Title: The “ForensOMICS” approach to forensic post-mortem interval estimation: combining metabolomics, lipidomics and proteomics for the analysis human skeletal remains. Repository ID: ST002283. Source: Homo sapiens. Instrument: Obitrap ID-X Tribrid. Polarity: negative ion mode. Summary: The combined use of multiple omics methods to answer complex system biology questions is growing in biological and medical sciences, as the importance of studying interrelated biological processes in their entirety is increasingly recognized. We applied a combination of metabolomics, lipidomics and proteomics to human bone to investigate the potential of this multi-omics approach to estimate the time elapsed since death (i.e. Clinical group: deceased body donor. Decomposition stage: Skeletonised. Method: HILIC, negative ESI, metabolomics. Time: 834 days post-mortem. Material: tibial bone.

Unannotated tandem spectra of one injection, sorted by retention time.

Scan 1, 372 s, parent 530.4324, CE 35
pic 84.0085 / 100.00
pic 84.0109 / 20.57
pic 97.0528 / 18.04
pic 131.0838 / 20.78
pic 312.3416 / 20.37
pic 345.0095 / 20.58
pic 512.8184 / 21.83

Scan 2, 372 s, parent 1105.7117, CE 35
pic 105.9678 / 5.36
pic 172.1193 / 8.66
pic 198.9477 / 9.50
pic 229.1099 / 8.50
pic 244.0977 / 7.92
pic 439.2314 / 10.13
pic 663.2203 / 11.96
pic 691.3425 / 10.91
pic 851.6100 / 12.54
pic 1015.6828 / 45.56
pic 1051.0797 / 10.45
pic 1059.7059 / 100.00
pic 1088.2386 / 9.38

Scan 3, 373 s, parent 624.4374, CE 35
pic 103.9804 / 12.85
pic 104.0589 / 13.81
pic 140.8937 / 11.20
pic 264.0638 / 13.00
pic 317.9463 / 12.48
pic 319.3550 / 12.02
pic 389.3274 / 14.42
pic 583.1528 / 12.82
pic 624.4376 / 100.00

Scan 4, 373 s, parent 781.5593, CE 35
pic 186.1233 / 6.15
pic 397.2427 / 9.06
pic 516.4514 / 38.23
pic 534.4618 / 39.11
pic 565.9561 / 5.51
pic 735.5892 / 21.08
pic 745.5823 / 100.00
pic 747.1507 / 5.23
pic 781.5585 / 64.16

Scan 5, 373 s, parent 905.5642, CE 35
pic 100.9330 / 100.00
pic 100.9361 / 14.59
pic 101.8732 / 15.82
pic 115.9199 / 89.11
pic 140.9689 / 19.51
pic 158.9745 / 47.71
pic 179.1734 / 22.18
pic 183.8994 / 20.08
pic 196.9752 / 24.95
pic 198.8624 / 23.56
pic 225.2275 / 23.91
pic 241.9593 / 26.12
pic 456.1855 / 26.17
pic 732.4567 / 32.57
pic 754.3438 / 40.38

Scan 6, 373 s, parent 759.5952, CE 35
pic 112.9852 / 21.12
pic 116.0709 / 13.92
pic 204.1665 / 20.13
pic 256.0868 / 21.53
pic 450.3100 / 24.29
pic 516.4498 / 43.97
pic 534.4639 / 44.92
pic 579.5026 / 25.81
pic 729.6772 / 27.49
pic 759.5969 / 100.00

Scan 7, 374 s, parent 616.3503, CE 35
pic 154.9794 / 7.74
pic 177.1063 / 7.50
pic 202.0865 / 7.33
pic 209.8589 / 6.74
pic 213.2356 / 6.38
pic 264.8053 / 6.72
pic 271.2580 / 6.41
pic 375.2366 / 10.93
pic 376.2386 / 12.04
pic 463.2894 / 9.53
pic 480.2957 / 24.88
pic 481.2978 / 100.00
pic 494.4490 / 7.38
pic 512.7769 / 7.28
pic 571.3472 / 97.02
pic 571.4541 / 15.06

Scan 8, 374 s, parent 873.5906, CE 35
pic 94.9037 / 1.54
pic 112.9849 / 100.00
pic 115.9891 / 2.10
pic 255.1016 / 3.12
pic 373.7845 / 3.22
pic 507.2646 / 3.44
pic 516.4521 / 5.37
pic 534.0251 / 3.32
pic 534.4615 / 7.90
pic 588.3330 / 4.00
pic 735.0541 / 3.45
pic 737.3289 / 3.49
pic 759.5978 / 24.84
pic 830.6987 / 3.28
pic 837.1409 / 3.36

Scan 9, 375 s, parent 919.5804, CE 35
pic 99.9252 / 4.99
pic 100.9330 / 71.19
pic 114.8822 / 1.17
pic 115.9200 / 52.93
pic 116.9279 / 2.58
pic 132.9228 / 1.23
pic 158.9747 / 100.00
pic 169.0304 / 1.45
pic 180.2133 / 1.58
pic 216.2567 / 1.58
pic 378.0655 / 1.95
pic 536.3840 / 1.92
pic 643.6005 / 2.13

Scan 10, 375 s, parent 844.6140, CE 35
pic 100.9329 / 2.00
pic 109.9686 / 1.21
pic 116.0710 / 4.38
pic 122.9253 / 1.12
pic 126.0555 / 1.06
pic 127.1248 / 1.04
pic 158.9749 / 1.53
pic 168.1132 / 4.84
pic 185.1645 / 2.21
pic 186.1233 / 4.72
pic 197.9407 / 1.34
pic 249.9320 / 1.47
pic 259.2755 / 1.44
pic 268.9058 / 1.59
pic 298.2477 / 2.37
pic 351.7298 / 1.48
pic 364.3568 / 4.54
pic 367.2675 / 1.60
pic 410.2067 / 1.62
pic 411.2591 / 7.57
pic 433.3756 / 3.03
pic 495.3813 / 1.79
pic 516.4515 / 31.10
pic 534.4616 / 27.78
pic 564.4722 / 16.69
pic 578.8068 / 1.85
pic 704.8350 / 2.14
pic 759.5972 / 100.00
pic 760.5967 / 1.88

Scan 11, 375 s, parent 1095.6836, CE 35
pic 107.0337 / 10.92
pic 108.9710 / 9.38
pic 133.9882 / 12.01
pic 207.0885 / 14.36
pic 303.1347 / 16.71
pic 312.7775 / 15.65
pic 329.6656 / 15.01
pic 334.1422 / 17.63
pic 361.1601 / 14.97
pic 388.9533 / 17.80
pic 445.6971 / 17.35
pic 684.8842 / 15.71
pic 960.8612 / 17.36
pic 1015.6805 / 48.80
pic 1059.7075 / 100.00

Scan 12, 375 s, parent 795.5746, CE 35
pic 116.0707 / 4.13
pic 130.0861 / 1.00
pic 168.1129 / 6.80
pic 185.1646 / 2.34
pic 186.1233 / 5.29
pic 229.1539 / 2.11
pic 298.2480 / 3.14
pic 364.3564 / 4.84
pic 367.2688 / 1.06
pic 411.2588 / 7.15
pic 433.3773 / 4.35
pic 516.4509 / 39.04
pic 517.4352 / 1.03
pic 534.4615 / 35.23
pic 546.4610 / 1.20
pic 564.4721 / 10.73
pic 685.5969 / 1.84
pic 759.5972 / 100.00
pic 795.5737 / 73.00

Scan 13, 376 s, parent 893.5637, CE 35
pic 99.9252 / 5.95
pic 100.9329 / 77.15
pic 112.9853 / 6.60
pic 115.9200 / 31.71
pic 115.9238 / 4.39
pic 158.9746 / 100.00
pic 178.1058 / 6.10
pic 202.9906 / 5.94
pic 219.0107 / 6.56
pic 265.2056 / 5.69
pic 342.9917 / 6.41
pic 358.1377 / 7.84
pic 420.1330 / 6.60
pic 451.2359 / 6.08
pic 591.2120 / 7.66
pic 795.7939 / 6.75

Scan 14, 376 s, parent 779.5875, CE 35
pic 85.0129 / 1.40
pic 96.9426 / 1.15
pic 109.8817 / 1.25
pic 113.1200 / 1.77
pic 116.0709 / 4.02
pic 140.0310 / 1.87
pic 168.1134 / 3.94
pic 186.1232 / 4.70
pic 206.0427 / 2.04
pic 411.2595 / 3.47
pic 490.4360 / 4.42
pic 491.4394 / 12.12
pic 492.4420 / 15.50
pic 508.4479 / 4.28
pic 509.4491 / 11.65
pic 510.4525 / 16.52
pic 516.4504 / 5.23
pic 534.4604 / 4.50
pic 539.4585 / 4.93
pic 540.4626 / 6.18
pic 637.8571 / 2.52
pic 731.3798 / 2.75
pic 733.5819 / 3.00
pic 734.5834 / 5.65
pic 735.5882 / 100.00
pic 745.5825 / 15.25

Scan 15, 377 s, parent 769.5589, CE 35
pic 89.0237 / 3.91
pic 92.9987 / 1.76
pic 100.9328 / 3.66
pic 101.0237 / 4.46
pic 113.0236 / 3.44
pic 114.9794 / 1.75
pic 115.9199 / 3.44
pic 116.0709 / 1.81
pic 142.8762 / 2.05
pic 158.9744 / 5.19
pic 186.1238 / 2.45
pic 187.1444 / 2.20
pic 188.7720 / 2.50
pic 258.8748 / 2.92
pic 296.2561 / 3.33
pic 311.6969 / 2.49
pic 462.2834 / 22.14
pic 468.5274 / 3.03
pic 490.4359 / 3.89
pic 491.4372 / 9.42
pic 493.8710 / 2.77
pic 508.4449 / 4.36
pic 509.4469 / 9.99
pic 546.4860 / 16.55
pic 564.4958 / 11.64
pic 594.3800 / 32.62
pic 617.9701 / 2.84
pic 633.9818 / 2.47
pic 640.9924 / 2.98
pic 726.4755 / 21.31
pic 726.5478 / 100.00
pic 726.6246 / 4.70
pic 734.5831 / 38.06
pic 736.5917 / 7.86

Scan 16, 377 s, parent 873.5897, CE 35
pic 96.1343 / 1.36
pic 112.9849 / 100.00
pic 116.1448 / 1.51
pic 139.0062 / 7.15
pic 178.2318 / 2.47
pic 286.6961 / 2.39
pic 312.7920 / 2.45
pic 351.7323 / 2.67
pic 406.4529 / 2.69
pic 516.4510 / 4.99
pic 534.4636 / 5.57
pic 564.4683 / 2.59
pic 640.3898 / 2.51
pic 759.5976 / 27.12
pic 873.5887 / 6.30

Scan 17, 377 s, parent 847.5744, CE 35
pic 103.9946 / 4.85
pic 103.9988 / 5.26
pic 107.9115 / 6.18
pic 112.9849 / 100.00
pic 135.9250 / 7.01
pic 288.6869 / 8.98
pic 387.8840 / 9.45
pic 406.3342 / 9.96
pic 468.4382 / 9.21
pic 485.3716 / 11.02
pic 545.2001 / 10.47
pic 549.9932 / 10.69
pic 668.9277 / 11.58
pic 733.5812 / 22.88
pic 759.5989 / 24.41
pic 762.6094 / 18.38
pic 769.1898 / 10.94

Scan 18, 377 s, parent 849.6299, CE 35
pic 112.9850 / 5.91
pic 116.0711 / 3.51
pic 163.1072 / 2.66
pic 168.1136 / 4.76
pic 262.7220 / 3.35
pic 395.0273 / 4.54
pic 411.2585 / 6.14
pic 516.4514 / 27.56
pic 534.4623 / 21.61
pic 564.4725 / 10.47
pic 759.5975 / 100.00

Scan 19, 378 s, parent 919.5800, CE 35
pic 99.9251 / 6.65
pic 100.9329 / 62.06
pic 113.9255 / 1.01
pic 113.9742 / 1.02
pic 115.9200 / 56.74
pic 116.9279 / 1.26
pic 138.8420 / 1.03
pic 148.8467 / 1.45
pic 158.9747 / 100.00
pic 183.1182 / 1.33
pic 409.9076 / 1.38

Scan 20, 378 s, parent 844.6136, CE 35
pic 100.9328 / 1.11
pic 116.0710 / 1.78
pic 130.0867 / 2.96
pic 168.1131 / 6.86
pic 185.1651 / 2.91
pic 186.1237 / 3.66
pic 214.0887 / 1.41
pic 229.1542 / 2.71
pic 242.7622 / 1.51
pic 268.7946 / 1.41
pic 298.2489 / 3.06
pic 301.3524 / 1.60
pic 364.3563 / 3.19
pic 411.2589 / 7.07
pic 433.3769 / 3.60
pic 516.4507 / 27.78
pic 516.4918 / 2.24
pic 534.4616 / 30.13
pic 546.2326 / 1.60
pic 564.4719 / 15.70
pic 759.5970 / 100.00
pic 782.5991 / 1.70

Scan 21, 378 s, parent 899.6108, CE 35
pic 94.9067 / 5.33
pic 96.9595 / 30.32
pic 104.8872 / 6.18
pic 139.0062 / 100.00
pic 139.9418 / 7.61
pic 144.9822 / 7.31
pic 173.9481 / 8.32
pic 219.2620 / 9.44
pic 473.8117 / 10.35
pic 506.7038 / 9.95
pic 563.8134 / 11.04
pic 638.5547 / 11.27
pic 740.0934 / 11.81
pic 759.1275 / 12.95

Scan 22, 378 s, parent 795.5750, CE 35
pic 116.0708 / 2.32
pic 130.0863 / 5.30
pic 168.1130 / 6.67
pic 181.0967 / 1.02
pic 185.1647 / 2.21
pic 186.1235 / 4.73
pic 229.1541 / 2.06
pic 298.2480 / 4.46
pic 364.3563 / 4.16
pic 367.2693 / 1.75
pic 404.3517 / 1.04
pic 411.2590 / 8.09
pic 433.3778 / 3.82
pic 516.4510 / 42.50
pic 534.4615 / 39.11
pic 546.4606 / 1.25
pic 564.4720 / 11.69
pic 685.5959 / 2.35
pic 759.5973 / 100.00
pic 795.5741 / 70.61

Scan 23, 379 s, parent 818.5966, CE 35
pic 94.9445 / 2.70
pic 114.1311 / 2.89
pic 126.1326 / 3.60
pic 128.0479 / 3.64
pic 168.1134 / 4.86
pic 186.1240 / 7.14
pic 208.0201 / 4.34
pic 212.0798 / 4.29
pic 239.9878 / 4.81
pic 243.7274 / 4.61
pic 299.3141 / 4.85
pic 311.7362 / 6.44
pic 338.3406 / 5.81
pic 407.3603 / 5.74
pic 411.2589 / 9.64
pic 411.4168 / 4.75
pic 490.4358 / 30.49
pic 500.7101 / 4.92
pic 508.4470 / 24.21
pic 531.4872 / 5.66
pic 531.5405 / 5.42
pic 538.4561 / 21.35
pic 559.9155 / 5.02
pic 573.2805 / 5.19
pic 733.5828 / 100.00

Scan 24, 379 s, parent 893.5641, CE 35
pic 100.9329 / 72.12
pic 101.0074 / 6.36
pic 101.0560 / 6.87
pic 101.9329 / 18.96
pic 103.8871 / 6.35
pic 115.9199 / 50.34
pic 123.0094 / 8.67
pic 124.9409 / 8.28
pic 125.9555 / 10.27
pic 140.0012 / 10.91
pic 158.9745 / 100.00
pic 159.9746 / 29.13
pic 197.8687 / 11.60
pic 201.8373 / 11.58
pic 203.0296 / 12.99
pic 313.3765 / 13.93
pic 428.0332 / 12.73
pic 494.3604 / 13.11
pic 504.3042 / 13.33
pic 504.3464 / 13.02
pic 740.3207 / 14.03

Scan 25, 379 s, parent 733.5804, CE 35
pic 116.0722 / 21.46
pic 141.1539 / 33.76
pic 151.1792 / 30.20
pic 189.8340 / 37.77
pic 319.3601 / 34.72
pic 370.1828 / 40.87
pic 370.4322 / 39.21
pic 394.4240 / 41.19
pic 508.4431 / 43.31
pic 618.0630 / 41.14
pic 657.1000 / 41.99
pic 687.4313 / 43.41
pic 733.5806 / 100.00

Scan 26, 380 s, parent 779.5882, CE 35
pic 116.0708 / 2.10
pic 130.0863 / 2.42
pic 168.1130 / 5.40
pic 185.1645 / 1.42
pic 186.1235 / 3.69
pic 229.1542 / 1.27
pic 298.2484 / 1.89
pic 338.3406 / 3.13
pic 407.3620 / 3.31
pic 411.2591 / 4.68
pic 490.4357 / 27.56
pic 491.4203 / 1.11
pic 508.4461 / 27.00
pic 538.4567 / 13.38
pic 659.5833 / 1.15
pic 733.5823 / 100.00

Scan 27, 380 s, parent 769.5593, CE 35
pic 116.0710 / 2.30
pic 126.0552 / 1.13
pic 130.0863 / 3.85
pic 140.0709 / 1.12
pic 143.0002 / 1.12
pic 151.0867 / 1.10
pic 168.1130 / 6.91
pic 169.8716 / 1.14
pic 181.0973 / 1.16
pic 185.1649 / 2.40
pic 186.1232 / 5.44
pic 198.1232 / 1.45
pic 229.1539 / 1.38
pic 280.2380 / 1.35
pic 295.1237 / 1.18
pic 296.2303 / 1.45
pic 298.2481 / 3.89
pic 300.3618 / 1.18
pic 320.1350 / 1.30
pic 338.3407 / 6.40
pic 367.2702 / 1.46
pic 407.3619 / 5.62
pic 411.2588 / 7.76
pic 490.4354 / 40.50
pic 508.4460 / 37.77
pic 538.4565 / 12.60
pic 659.5798 / 1.74
pic 701.5319 / 1.32
pic 733.5820 / 100.00
pic 769.5585 / 76.61

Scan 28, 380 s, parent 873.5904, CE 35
pic 101.9821 / 2.39
pic 112.9849 / 100.00
pic 116.1066 / 2.88
pic 123.0657 / 2.53
pic 139.0061 / 6.91
pic 150.0983 / 2.47
pic 187.9156 / 2.95
pic 247.2663 / 4.15
pic 313.8012 / 3.36
pic 314.8607 / 3.44
pic 334.9777 / 3.43
pic 383.3710 / 3.37
pic 412.4445 / 3.41
pic 471.1000 / 3.43
pic 516.4507 / 9.77
pic 759.5970 / 29.57
pic 814.8622 / 4.56
pic 873.5916 / 8.26

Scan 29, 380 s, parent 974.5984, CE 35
pic 98.0173 / 40.75
pic 108.9306 / 44.73
pic 109.9628 / 44.14
pic 112.9850 / 47.17
pic 156.0085 / 63.09
pic 167.1257 / 66.75
pic 180.1865 / 76.17
pic 210.9760 / 76.07
pic 212.2023 / 71.29
pic 263.9188 / 71.63
pic 442.7459 / 88.77
pic 734.4509 / 76.12
pic 860.6057 / 100.00

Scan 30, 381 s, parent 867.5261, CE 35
pic 100.9329 / 71.19
pic 104.0310 / 4.56
pic 114.0598 / 4.58
pic 115.9199 / 39.87
pic 116.0474 / 4.47
pic 118.1563 / 5.35
pic 126.0535 / 4.84
pic 153.9517 / 6.05
pic 158.9746 / 100.00
pic 163.1966 / 6.16
pic 190.8187 / 6.91
pic 191.9216 / 6.90
pic 211.7597 / 7.03
pic 260.9050 / 7.95
pic 324.9820 / 7.10
pic 372.3648 / 7.21
pic 490.2055 / 8.18
pic 501.3153 / 7.62
pic 821.5715 / 10.77
